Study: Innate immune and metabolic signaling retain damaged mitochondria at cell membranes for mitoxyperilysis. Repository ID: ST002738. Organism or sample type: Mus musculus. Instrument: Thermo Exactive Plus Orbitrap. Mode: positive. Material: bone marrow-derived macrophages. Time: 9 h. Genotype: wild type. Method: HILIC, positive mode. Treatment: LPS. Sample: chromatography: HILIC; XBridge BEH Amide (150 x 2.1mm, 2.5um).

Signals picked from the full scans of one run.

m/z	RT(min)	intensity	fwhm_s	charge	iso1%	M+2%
836.008	15.79	4.0e5	34	-	-	-
829.537	15.79	3.9e5	9	-	-	-
762.518	15.79	3.1e5	11	-	-	-
90.639	15.79	2.4e5	27	-	-	-
830.994	15.83	1.3e6	20	-	-	-
518.014	15.83	6.9e5	32	-	-	-
91.622	15.83	6.6e5	36	-	-	-
584.982	15.83	4.9e5	25	-	-	-
795.508	15.83	2.5e5	18	-	-	-
499.982	15.83	2.3e5	47	-	-	-
129.052	15.87	4.5e5	81	-	-	-
672.004	15.87	3.0e5	9	-	-	-
759.977	15.87	3.0e5	20	-	-	-
243.095	15.90	3.0e6	9	-	-	-
761.515	15.90	2.7e6	29	-	-	-
720.514	15.90	2.3e6	29	1	15	-
140.068	15.90	1.9e6	27	1	4	-
679.513	15.90	1.3e6	29	-	-	-
269.114	15.90	7.3e5	32	-	-	-
872.995	15.90	6.6e5	27	-	-	-
211.105	15.90	5.7e5	14	-	-	-
304.123	15.90	4.9e5	14	-	-	-
105.020	15.90	4.5e5	40	-	-	-
397.092	15.90	4.4e5	9	-	-	-
315.090	15.90	4.3e5	20	-	-	-
82.026	15.90	3.6e5	9	-	-	-
193.083	15.90	3.5e5	34	-	-	-
561.098	15.90	3.0e5	9	-	-	-
271.972	15.90	3.0e5	29	-	-	-
873.497	15.90	3.0e5	16	-	-	-
713.004	15.90	2.9e5	20	-	-	-
447.019	15.90	2.7e5	20	-	-	-
90.639	15.90	2.6e5	18	-	-	-
626.488	15.90	2.5e5	23	-	-	-
99.512	15.90	2.4e5	9	-	-	-
185.141	15.90	2.2e5	23	-	-	-
84.123	15.90	2.2e5	18	-	-	-
524.962	15.94	2.1e6	9	-	-	-
360.956	15.94	2.1e6	9	-	-	-
278.953	15.94	2.1e6	9	-	-	-
365.192	15.94	1.9e6	173	-	-	-
638.010	15.94	1.9e6	29	1	16	-
425.214	15.94	1.7e6	173	-	-	-
606.965	15.94	1.5e6	9	-	-	-
442.959	15.94	1.2e6	9	-	-	-
386.126	15.94	8.4e5	9	-	-	-
688.967	15.94	8.4e5	9	-	-	-
666.989	15.94	8.2e5	25	-	-	-
197.001	15.94	7.4e5	9	-	-	-
770.969	15.94	6.9e5	36	-	-	-
852.971	15.94	4.7e5	9	-	-	-
113.964	15.94	4.3e5	14	-	-	-
455.312	15.94	4.3e5	85	-	-	-
836.509	15.94	4.2e5	14	-	-	-
513.127	15.94	3.9e5	14	-	-	-
154.990	15.94	3.5e5	20	-	-	-
666.000	15.94	2.5e5	29	-	-	-
750.491	15.94	2.3e5	16	-	-	-
595.974	15.98	5.9e5	34	-	-	-
754.005	15.98	4.1e5	16	2	52	-
718.977	15.98	3.7e5	25	-	-	-
277.089	16.02	1.3e6	9	-	-	-
854.006	16.02	1.1e6	11	-	-	-
659.047	16.02	9.9e5	9	-	-	-
690.002	16.02	8.8e5	11	1	27	-
495.042	16.02	8.8e5	11	-	-	-
731.004	16.02	8.0e5	11	-	-	-
577.045	16.02	7.7e5	11	-	-	-
741.050	16.02	7.6e5	9	-	-	-
205.057	16.02	7.5e5	23	-	-	-
780.033	16.02	6.1e5	9	-	-	-
862.036	16.02	5.7e5	14	2	64	-
700.993	16.02	5.2e5	11	-	-	-
226.987	16.02	4.6e5	14	-	-	-
181.083	16.02	4.3e5	81	-	-	-
545.018	16.02	4.2e5	23	-	-	-
873.026	16.02	3.7e5	9	-	-	-
772.506	16.02	3.6e5	18	-	-	-
627.019	16.02	2.9e5	18	-	-	-
698.030	16.02	2.9e5	11	-	-	-
284.971	16.02	2.7e5	14	-	-	-
750.022	16.02	2.5e5	11	-	-	-
475.014	16.02	2.3e5	9	-	-	-
135.003	16.05	3.1e6	23	-	-	-
493.025	16.05	1.9e6	11	-	-	-
881.055	16.05	1.8e6	11	1	31	-
116.992	16.05	1.4e6	11	-	-	-
717.050	16.05	1.4e6	11	1	18	-
575.027	16.05	1.4e6	11	-	-	-
329.018	16.05	1.3e6	11	-	-	-
813.006	16.05	1.2e6	11	-	-	-
285.055	16.05	1.1e6	11	-	-	-
772.004	16.05	1.1e6	7	-	-	-
821.035	16.05	1.1e6	11	-	-	-
799.052	16.05	1.0e6	11	1	44	-
895.009	16.05	9.7e5	9	-	-	-
411.021	16.05	8.9e5	7	-	-	-
657.030	16.05	8.7e5	14	-	-	-
649.001	16.05	7.0e5	9	-	-	-
471.043	16.05	6.7e5	9	-	-	-
244.078	16.05	6.7e5	23	-	-	-
618.990	16.05	5.7e5	9	-	-	-
463.014	16.05	5.4e5	14	-	-	-
126.974	16.05	5.4e5	7	-	-	-
527.007	16.05	5.0e5	11	-	-	-
280.997	16.05	5.0e5	14	-	-	-
207.024	16.05	5.0e5	9	-	-	-
813.508	16.05	4.9e5	11	-	-	-
591.109	16.05	4.6e5	11	-	-	-
270.131	16.05	4.4e5	7	-	-	-
608.001	16.05	4.2e5	7	-	-	-
677.974	16.05	4.1e5	20	-	-	-
709.021	16.05	3.9e5	14	-	-	-
363.001	16.05	3.9e5	14	-	-	-
208.977	16.05	3.8e5	7	-	-	-
854.508	16.05	3.8e5	11	-	-	-
791.024	16.05	3.8e5	7	-	-	-
609.009	16.05	3.7e5	7	-	-	-
821.536	16.05	3.5e5	11	-	-	-
864.999	16.05	3.5e5	11	-	-	-
247.016	16.05	2.9e5	11	-	-	-
895.510	16.05	2.9e5	16	-	-	-
513.971	16.05	2.8e5	18	-	-	-
292.959	16.05	2.6e5	40	-	-	-
352.133	16.05	2.4e5	14	-	-	-
390.993	16.05	2.4e5	7	-	-	-
189.013	16.05	2.2e5	9	-	-	-
345.100	16.09	1.3e6	9	-	-	-
636.974	16.09	6.3e5	29	-	-	-
427.103	16.09	5.9e5	9	-	-	-
638.512	16.09	5.9e5	32	-	-	-
241.115	16.09	4.4e5	9	-	-	-
104.964	16.09	4.3e5	32	-	-	-
283.014	16.09	4.0e5	47	-	-	-
455.026	16.09	3.5e5	7	-	-	-
128.953	16.09	3.2e5	36	-	-	-
585.483	16.09	2.5e5	9	-	-	-
280.953	16.09	2.4e5	20	-	-	-
821.973	16.09	2.4e5	7	-	-	-
188.999	16.13	1.7e6	58	-	-	-
74.096	16.13	1.6e6	38	-	-	-
543.981	16.13	3.7e5	7	-	-	-
105.997	16.13	2.5e5	52	-	-	-
188.122	16.13	2.2e5	11	-	-	-
768.049	16.17	3.1e6	18	2	54	-
891.054	16.17	3.1e6	20	-	-	-
850.051	16.17	3.0e6	18	2	54	-
686.047	16.17	2.4e6	15	-	-	-
809.553	16.17	2.0e6	9	1	13	-
891.555	16.17	1.2e6	7	-	-	-
91.622	16.17	5.3e5	11	-	-	-
775.587	16.20	1.9e6	13	-	-	-
864.624	16.20	1.9e6	9	1	28	-
898.090	16.20	1.6e6	7	-	-	-
693.584	16.20	1.4e6	11	-	-	-
281.053	16.20	1.2e6	13	-	-	-
857.589	16.20	1.1e6	9	-	-	-
652.584	16.20	1.1e6	11	-	-	-
817.089	16.20	9.0e5	11	-	-	-
669.039	16.20	8.6e5	15	-	-	-
587.036	16.20	7.7e5	13	-	-	-
810.053	16.20	6.4e5	18	-	-	-
261.196	16.20	6.3e5	11	-	-	-
833.045	16.20	5.8e5	13	-	-	-
604.045	16.20	5.1e5	15	-	-	-
481.013	16.20	4.1e5	16	-	-	-
674.022	16.20	3.8e5	13	-	-	-
589.034	16.20	2.6e5	11	-	-	-
789.658	16.24	3.0e6	9	-	-	-
543.652	16.24	2.8e6	9	1	16	-
625.653	16.24	2.6e6	9	1	15	-
284.069	16.24	2.3e6	11	-	-	-
871.660	16.24	2.3e6	9	-	-	-
584.151	16.24	2.2e6	9	2	53	-
673.189	16.24	2.0e6	9	-	-	-
823.624	16.24	1.7e6	9	2	69	-
341.028	16.24	1.4e6	9	-	-	-
885.732	16.24	1.2e6	7	-	-	-
324.095	16.24	1.2e6	11	-	-	-
423.031	16.24	1.1e6	13	-	-	-
445.194	16.24	1.1e6	11	-	-	-
433.059	16.24	1.0e6	9	-	-	-
279.098	16.24	8.6e5	9	-	-	-
259.072	16.24	7.0e5	11	-	-	-
293.024	16.24	5.4e5	9	-	-	-
343.024	16.24	3.7e5	9	-	-	-
271.187	16.24	2.9e5	29	-	-	-
284.066	16.28	1.9e6	11	-	-	-
536.114	16.28	1.4e6	11	2	45	-
366.070	16.28	8.9e5	11	-	-	-
91.622	16.28	8.5e5	18	-	-	-
351.056	16.28	7.5e5	11	-	-	-
157.133	16.28	7.1e5	7	-	-	-
570.079	16.28	5.5e5	11	-	-	-
125.935	16.28	5.2e5	9	-	-	-
770.098	16.28	3.8e5	7	-	-	-
652.082	16.32	3.0e6	13	-	-	-
645.046	16.32	1.5e6	15	2	40	-
686.548	16.32	1.1e6	15	-	-	-
505.034	16.32	9.9e5	13	-	-	-
728.051	16.32	6.9e5	18	-	-	-
751.040	16.32	6.9e5	11	-	-	-
233.087	16.32	6.6e5	15	-	-	-
211.105	16.32	5.7e5	7	-	-	-
715.024	16.32	3.3e5	13	-	-	-
82.026	16.32	3.3e5	36	-	-	-
851.053	16.35	6.1e5	18	-	-	-
195.099	16.35	4.6e5	108	-	-	-
879.029	16.35	2.6e5	13	-	-	-
140.068	16.39	1.4e6	63	-	-	-
356.062	16.39	6.5e5	9	-	-	-
573.968	16.39	3.0e5	41	-	-	-
419.991	16.39	2.7e5	9	-	-	-
293.244	16.39	2.6e5	43	-	-	-
500.991	16.43	2.2e6	81	-	-	-
736.970	16.43	1.9e6	29	1	20	32
326.956	16.43	1.2e6	29	-	-	-
789.992	16.43	1.1e6	30	-	-	-
202.068	16.43	1.1e6	9	-	-	-
203.052	16.43	9.8e5	13	-	-	-
829.002	16.43	9.3e5	70	-	-	-
831.496	16.43	5.1e5	25	1	53	-
105.021	16.43	4.1e5	16	-	-	-
213.146	16.43	3.8e5	13	-	-	-
313.076	16.43	3.5e5	9	-	-	-
585.484	16.43	3.3e5	34	-	-	-
227.125	16.43	2.3e5	16	-	-	-
408.959	16.47	3.0e6	59	1	10	36
638.010	16.47	2.2e6	41	-	-	-
818.973	16.47	1.9e6	45	1	23	31
219.071	16.47	1.7e6	9	-	-	-
301.074	16.47	1.4e6	9	-	-	-
383.077	16.47	1.2e6	9	-	-	-
871.994	16.47	1.0e6	23	1	41	-
336.985	16.47	1.0e6	61	-	-	-
492.960	16.47	1.0e6	29	-	-	-
574.962	16.47	8.8e5	27	-	-	-
465.080	16.47	7.8e5	9	-	-	-
666.987	16.47	6.6e5	43	-	-	-
327.089	16.47	4.7e5	11	-	-	-
513.127	16.47	4.2e5	30	-	-	-
292.959	16.47	3.2e5	39	-	-	-
499.983	16.47	3.1e5	25	-	-	-
655.101	16.47	2.6e5	9	-	-	-
157.083	16.47	2.6e5	43	-	-	-
179.068	16.47	2.3e5	7	-	-	-
246.950	16.50	2.5e6	63	-	-	-
654.968	16.50	2.1e6	32	-	-	-
418.988	16.50	1.9e6	88	-	-	-
746.999	16.50	9.3e5	45	1	27	109
345.100	16.50	8.8e5	9	-	-	-
263.097	16.50	7.4e5	9	-	-	-
233.087	16.50	7.3e5	9	-	-	-
315.089	16.50	6.8e5	16	-	-	-
656.964	16.50	5.9e5	27	1	28	-
795.007	16.50	5.6e5	25	-	-	-
427.103	16.50	5.2e5	16	-	-	-
673.111	16.50	5.1e5	9	-	-	-
397.092	16.50	4.9e5	14	-	-	-
64.016	16.50	4.8e5	86	-	-	-
372.110	16.50	4.6e5	7	-	-	-
290.108	16.50	3.9e5	7	-	-	-
479.096	16.50	3.8e5	13	-	-	-
643.101	16.50	3.8e5	16	-	-	-
509.106	16.50	3.7e5	9	-	-	-
263.136	16.50	3.6e5	29	-	-	-
110.020	16.50	3.6e5	18	-	-	-
754.005	16.50	3.3e5	25	-	-	-
852.971	16.50	3.2e5	30	-	-	-
268.126	16.50	2.8e5	7	-	-	-
433.241	16.50	2.2e5	16	-	-	-
235.078	16.54	8.0e5	9	-	-	-
688.967	16.54	6.2e5	81	1	14	-
682.019	16.54	5.7e5	79	-	-	-
501.995	16.54	3.6e5	32	-	-	-
526.963	16.54	3.2e5	43	-	-	-
90.639	16.54	2.8e5	27	-	-	-
720.514	16.58	2.9e6	45	2	43	-
679.513	16.58	1.8e6	41	-	-	-
582.994	16.58	1.5e6	77	1	19	-
606.965	16.58	7.9e5	90	-	-	-
331.084	16.58	6.5e5	9	-	-	-
790.493	16.58	6.5e5	23	2	70	-
836.007	16.58	5.1e5	32	-	-	-
307.224	16.58	4.3e5	83	-	-	-
249.082	16.58	4.0e5	9	-	-	-
759.977	16.58	3.4e5	16	-	-	-
529.023	16.58	2.8e5	45	-	-	-
326.055	16.58	2.3e5	18	-	-	-
873.496	16.58	2.1e5	25	-	-	-
803.018	16.62	2.0e6	39	1	9	-
664.997	16.62	1.2e6	79	1	22	-
107.070	16.62	1.1e6	70	-	-	-
638.512	16.62	1.0e6	45	-	-	-
830.994	16.62	9.6e5	27	1	64	-
491.966	16.62	4.6e5	23	-	-	-
104.964	16.62	4.4e5	45	-	-	-
162.951	16.62	3.6e5	34	-	-	-
239.161	16.62	2.9e5	52	-	-	-
84.123	16.62	2.5e5	18	-	-	-
268.949	16.62	2.5e5	16	-	-	-
284.971	16.62	2.2e5	34	-	-	-
146.019	16.65	1.4e6	65	-	-	-
707.989	16.65	7.8e5	39	1	49	-
636.974	16.65	5.3e5	54	-	-	-
393.297	16.65	5.3e5	41	-	-	-
677.975	16.65	4.9e5	23	-	-	-
426.217	16.65	4.6e5	52	-	-	-
280.953	16.65	3.1e5	23	-	-	-
877.511	16.65	2.6e5	18	-	-	-
885.021	16.69	2.0e6	39	1	10	-
74.096	16.69	1.8e6	9	-	-	-
441.297	16.69	1.4e6	184	1	32	-
625.984	16.69	5.5e5	45	-	-	-
718.977	16.69	4.3e5	34	-	-	-
245.957	16.69	4.3e5	41	-	-	-
150.128	16.69	2.5e5	11	-	-	-
432.768	16.69	2.2e5	32	-	-	-
269.043	16.73	3.5e5	36	-	-	-
128.953	16.73	3.5e5	25	-	-	-
257.172	16.73	3.1e5	23	-	-	-
667.488	16.73	2.9e5	36	-	-	-
104.981	16.73	2.4e5	16	-	-	-
235.993	16.77	2.5e6	11	-	-	-
399.999	16.77	2.3e6	11	-	-	-
728.010	16.77	1.6e6	11	-	-	-
584.982	16.77	8.0e5	45	1	21	-
892.015	16.77	7.6e5	9	-	-	-
169.986	16.77	5.7e5	11	-	-	-
826.515	16.77	4.5e5	11	2	64	-
181.083	16.77	4.0e5	27	-	-	-
580.000	16.77	3.9e5	9	-	-	-
155.986	16.77	2.6e5	9	-	-	-
105.997	16.77	2.6e5	11	-	-	-
84.123	16.77	2.4e5	9	-	-	-
415.994	16.77	2.3e5	18	-	-	-
646.007	16.81	2.0e6	11	1	16	-
810.013	16.81	1.3e6	11	-	-	-
844.520	16.81	8.3e5	36	-	-	-
518.014	16.81	7.9e5	83	-	-	-
744.512	16.81	5.7e5	11	-	-	-
185.048	16.81	4.7e5	54	-	-	-
333.991	16.81	4.5e5	9	-	-	-
196.951	16.81	3.5e5	9	-	-	-
362.956	16.81	3.1e5	63	-	-	-
639.013	16.81	3.1e5	39	-	-	-
497.997	16.81	3.1e5	9	-	-	-
182.964	16.81	3.1e5	7	-	-	-
745.013	16.81	2.4e5	14	-	-	-
74.096	16.84	2.0e6	29	1	4	-
187.121	16.84	1.0e6	106	-	-	-
186.928	16.84	3.1e5	83	-	-	-
447.019	16.84	2.5e5	18	-	-	-
596.475	16.84	2.4e5	18	-	-	-
335.094	16.88	1.0e6	11	-	-	-
185.182	16.88	4.5e5	16	-	-	-
795.508	16.88	2.6e5	20	-	-	-
554.972	16.88	2.5e5	16	-	-	-
271.972	16.88	2.3e5	63	-	-	-
286.089	16.92	5.2e5	11	-	-	-
319.260	16.92	3.3e5	18	-	-	-
309.203	16.92	3.1e5	22	-	-	-
417.979	16.92	2.8e5	20	-	-	-
790.040	16.96	3.1e6	11	1	19	-
872.043	16.96	2.4e6	11	1	27	-
216.022	16.96	1.6e6	11	-	-	-
816.529	16.96	1.6e6	9	-	-	-
857.530	16.96	1.3e6	9	-	-	-
734.526	16.96	1.2e6	9	-	-	-
775.527	16.96	1.1e6	11	2	53	-
327.051	16.96	1.0e6	9	-	-	-
898.531	16.96	8.9e5	11	1	28	-
817.030	16.96	7.1e5	13	-	-	-
858.031	16.96	6.4e5	13	-	-	-
693.524	16.96	4.8e5	9	-	-	-
735.028	16.96	4.4e5	11	-	-	-
227.977	16.96	3.9e5	11	-	-	-
655.971	16.96	3.2e5	16	-	-	-
523.965	16.96	2.9e5	13	-	-	-
652.524	16.96	2.9e5	9	-	-	-
708.490	16.96	2.8e5	34	-	-	-
301.140	16.96	2.5e5	16	-	-	-
176.029	16.99	7.5e5	16	-	-	-
268.880	16.99	5.2e5	18	-	-	-
899.033	16.99	4.7e5	9	-	-	-
110.020	16.99	4.3e5	20	-	-	-
205.996	16.99	3.6e5	11	-	-	-
173.985	16.99	3.0e5	22	-	-	-
157.975	16.99	2.8e5	13	-	-	-
847.995	16.99	2.4e5	22	-	-	-
615.080	17.03	1.9e6	9	-	-	-
533.079	17.03	1.6e6	9	-	-	-
287.070	17.03	1.4e6	9	-	-	-
451.075	17.03	9.8e5	9	-	-	-
98.512	17.03	9.0e5	52	-	-	-
697.083	17.03	8.9e5	9	-	-	-
440.121	17.03	8.6e5	7	-	-	-
779.086	17.03	7.7e5	9	-	-	-
852.052	17.03	4.7e5	11	-	-	-
113.964	17.03	3.6e5	13	-	-	-
